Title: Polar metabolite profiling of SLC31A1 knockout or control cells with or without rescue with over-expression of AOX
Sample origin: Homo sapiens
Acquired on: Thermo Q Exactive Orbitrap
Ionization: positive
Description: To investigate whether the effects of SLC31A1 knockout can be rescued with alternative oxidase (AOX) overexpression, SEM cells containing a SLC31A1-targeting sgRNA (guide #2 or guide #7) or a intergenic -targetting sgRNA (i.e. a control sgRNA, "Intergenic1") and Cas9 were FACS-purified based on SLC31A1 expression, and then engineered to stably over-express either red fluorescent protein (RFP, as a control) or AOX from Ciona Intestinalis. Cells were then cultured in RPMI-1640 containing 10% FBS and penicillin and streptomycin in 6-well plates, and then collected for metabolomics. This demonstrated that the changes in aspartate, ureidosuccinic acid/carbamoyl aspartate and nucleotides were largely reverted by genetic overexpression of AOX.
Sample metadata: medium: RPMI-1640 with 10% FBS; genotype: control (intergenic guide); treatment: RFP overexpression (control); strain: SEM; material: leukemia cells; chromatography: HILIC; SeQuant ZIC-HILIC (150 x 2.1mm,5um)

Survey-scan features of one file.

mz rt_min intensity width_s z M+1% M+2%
253.033 8.75 1.2e5 7 - - -
84.043 8.75 1.2e5 16 - - -
108.011 8.75 1.1e5 12 - - -
376.051 8.75 1.1e5 9 - - -
282.081 8.75 1.1e5 16 - - -
273.018 8.75 9.9e4 9 - - -
377.070 8.75 9.6e4 39 - - -
257.066 8.75 9.3e4 18 - - -
195.053 8.75 9.0e4 6 - - -
562.104 8.75 8.9e4 18 - - -
320.096 8.75 8.7e4 78 - - -
633.065 8.75 7.9e4 12 - - -
183.029 8.75 7.1e4 9 - - -
211.071 8.75 5.4e4 13 - - -
248.076 8.78 2.9e5 18 - - -
249.060 8.78 2.5e5 15 - - -
398.031 8.78 2.1e5 13 1 33 -
307.065 8.78 2.0e5 19 - - -
215.066 8.78 2.0e5 19 - - -
270.054 8.78 1.6e5 31 - - -
164.055 8.78 1.6e5 36 - - -
127.021 8.78 1.6e5 13 - - -
373.036 8.78 1.5e5 15 - - -
146.980 8.78 1.5e5 15 - - -
285.058 8.78 1.5e5 22 - - -
143.049 8.78 1.5e5 12 - - -
398.016 8.78 1.3e5 16 - - -
335.015 8.78 1.3e5 12 - - -
405.207 8.78 1.2e5 10 - - -
323.060 8.78 1.2e5 12 - - -
176.055 8.78 1.1e5 19 - - -
230.066 8.78 1.1e5 22 - - -
408.112 8.78 1.1e5 46 - - -
351.071 8.78 1.1e5 10 - - -
351.055 8.78 1.1e5 22 - - -
215.055 8.78 9.4e4 16 - - -
139.039 8.78 8.5e4 22 - - -
395.026 8.78 8.1e4 9 - - -
414.059 8.78 7.9e4 10 - - -
380.088 8.78 7.9e4 10 - - -
449.049 8.78 7.9e4 12 - - -
359.058 8.78 7.7e4 67 - - -
460.076 8.78 7.6e4 28 - - -
281.105 8.78 7.1e4 27 - - -
364.988 8.78 6.9e4 6 - - -
234.061 8.78 6.8e4 12 - - -
95.013 8.80 2.8e5 18 - - -
255.017 8.80 2.7e5 13 - - -
237.006 8.80 2.5e5 12 - - -
72.081 8.80 2.4e5 6 - - -
435.018 8.80 1.6e5 19 - - -
374.129 8.80 1.4e5 12 - - -
485.074 8.80 1.2e5 18 - - -
350.107 8.80 9.9e4 33 - - -
491.100 8.80 9.5e4 15 - - -
362.020 8.80 9.4e4 9 - - -
371.058 8.80 8.7e4 16 - - -
413.037 8.80 8.7e4 10 - - -
367.003 8.80 8.6e4 6 - - -
377.028 8.80 8.4e4 18 - - -
350.001 8.80 8.3e4 12 - - -
127.020 8.80 8.0e4 15 - - -
83.270 8.80 4.9e4 10 - - -
236.076 8.83 3.6e5 15 - - -
276.998 8.83 1.8e5 15 - - -
324.091 8.83 1.8e5 18 - - -
218.066 8.83 1.7e5 21 - - -
373.074 8.83 1.4e5 22 - - -
400.015 8.83 1.1e5 12 - - -
424.108 8.83 1.1e5 18 - - -
146.045 8.83 1.1e5 25 - - -
170.049 8.83 1.0e5 6 - - -
159.029 8.83 9.5e4 13 - - -
189.087 8.83 7.3e4 13 - - -
332.925 8.83 5.4e4 9 - - -
185.092 8.85 3.5e5 6 - - -
428.138 8.85 2.8e5 55 - - -
206.066 8.85 2.5e5 13 - - -
92.016 8.85 2.1e5 12 - - -
288.069 8.85 1.8e5 18 - - -
248.035 8.85 1.5e5 13 - - -
208.045 8.85 1.5e5 19 - - -
258.054 8.85 1.4e5 38 - - -
598.098 8.85 1.1e5 7 - - -
137.059 8.85 1.1e5 7 - - -
320.060 8.85 1.1e5 18 - - -
470.075 8.85 1.0e5 10 - - -
171.055 8.85 7.7e4 7 - - -
246.061 8.85 7.1e4 9 - - -
144.029 8.85 6.5e4 13 - - -
379.086 8.88 3.7e5 22 - - -
97.026 8.88 2.3e5 9 - - -
87.016 8.88 1.4e5 9 - - -
290.087 8.88 1.1e5 19 - - -
486.144 8.88 1.1e5 12 - - -
194.102 8.88 8.9e4 19 - - -
286.113 8.88 8.8e4 15 - - -
279.049 8.88 8.6e4 13 - - -
227.103 8.88 6.7e4 18 - - -
391.017 8.88 5.9e4 18 - - -
